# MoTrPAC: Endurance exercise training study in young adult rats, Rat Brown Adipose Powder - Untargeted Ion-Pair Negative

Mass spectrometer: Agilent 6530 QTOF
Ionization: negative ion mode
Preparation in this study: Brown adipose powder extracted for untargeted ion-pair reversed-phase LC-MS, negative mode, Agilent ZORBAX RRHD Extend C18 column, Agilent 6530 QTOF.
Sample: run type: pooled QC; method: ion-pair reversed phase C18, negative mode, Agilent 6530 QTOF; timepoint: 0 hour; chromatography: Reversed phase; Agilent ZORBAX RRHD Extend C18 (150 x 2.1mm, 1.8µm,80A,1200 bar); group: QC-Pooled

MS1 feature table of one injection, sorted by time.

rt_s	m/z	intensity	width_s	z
909	1152.163	4.4e3	5	1
909	1067.184	4.3e3	6	1
909	639.326	4.0e3	5	-
909	569.322	3.2e3	8	-
909	1137.629	3.0e3	4	-
909	445.293	2.0e3	5	-
910	571.855	6.5e3	13	-
910	406.264	3.9e3	6	-
910	714.221	2.7e3	5	-
910	457.400	2.6e3	5	-
910	390.311	2.5e3	44	-
910	883.588	2.3e3	4	-
911	558.208	8.1e3	4	-
911	486.876	7.2e3	13	-
911	607.262	6.0e3	5	-
911	643.186	5.0e3	5	1
911	367.231	3.7e3	12	1
911	593.365	3.6e3	4	1
911	728.164	3.5e3	6	-
911	629.243	3.3e3	5	-
911	813.139	3.3e3	4	-
911	656.367	3.1e3	5	-
911	983.087	3.0e3	6	-
911	574.329	2.9e3	6	-
911	471.265	2.6e3	18	-
911	898.118	2.5e3	5	-
911	425.181	2.5e3	12	-
911	480.274	2.1e3	5	-
911	799.199	2.1e3	5	-
911	934.181	2.0e3	4	-
912	594.268	7.7e3	5	-
912	656.832	5.6e3	13	-
912	640.347	5.5e3	6	1
912	679.250	5.3e3	5	-
912	494.299	5.1e3	78	-
912	401.899	5.1e3	13	-
912	297.244	4.6e3	6	1
912	826.787	4.4e3	13	-
912	594.132	4.3e3	12	1
912	316.921	3.6e3	12	-
912	764.088	3.4e3	10	1
912	764.226	3.2e3	4	-
912	657.277	3.0e3	5	-
912	849.065	2.6e3	9	-
912	849.201	2.5e3	4	-
912	996.742	2.4e3	10	-
912	1081.717	2.4e3	10	-
913	502.295	7.3e3	6	1
913	459.298	6.3e3	5	1
913	231.944	3.6e3	11	-
913	593.307	2.9e3	4	-
913	419.277	2.6e3	4	-
913	356.281	2.3e3	4	-
913	801.529	2.3e3	5	-
914	801.234	9.4e3	5	1
914	458.349	7.5e3	6	1
914	886.212	7.0e3	6	1
914	431.277	6.2e3	5	1
914	461.323	6.1e3	5	1
914	435.298	6.0e3	6	-
914	549.320	5.7e3	6	1
914	971.188	5.3e3	5	1
914	741.809	4.5e3	12	-
914	923.652	4.5e3	4	-
914	368.280	4.3e3	5	-
914	1056.166	3.8e3	5	-
914	543.327	3.7e3	6	-
914	161.093	3.3e3	6	-
914	398.327	3.1e3	6	-
914	719.275	3.0e3	4	-
914	1141.144	3.0e3	5	-
914	383.223	3.0e3	5	-
914	911.764	3.0e3	12	-
914	862.268	2.9e3	4	-
914	436.301	2.9e3	5	-
914	432.218	2.2e3	6	-
914	461.367	2.1e3	6	-
914	1030.616	2.1e3	5	-
914	804.250	2.0e3	5	-
915	425.258	7.7e3	5	1
915	563.272	6.1e3	5	-
915	668.315	5.0e3	5	1
915	753.291	4.2e3	4	-
915	205.084	3.7e3	6	-
915	692.314	3.7e3	5	1
915	648.251	3.4e3	4	-
915	838.269	3.1e3	4	-
915	713.351	2.4e3	6	-
915	733.226	2.2e3	5	-
916	924.372	6.5e3	5	1
916	687.384	6.4e3	5	1
916	469.285	5.8e3	3	-
916	585.304	4.3e3	5	-
916	506.293	3.8e3	6	-
916	792.189	3.8e3	4	-
916	914.606	2.8e3	3	-
916	877.165	2.8e3	3	-
916	375.251	2.3e3	4	-
916	526.460	2.3e3	6	1
917	982.209	9.7e3	10	-
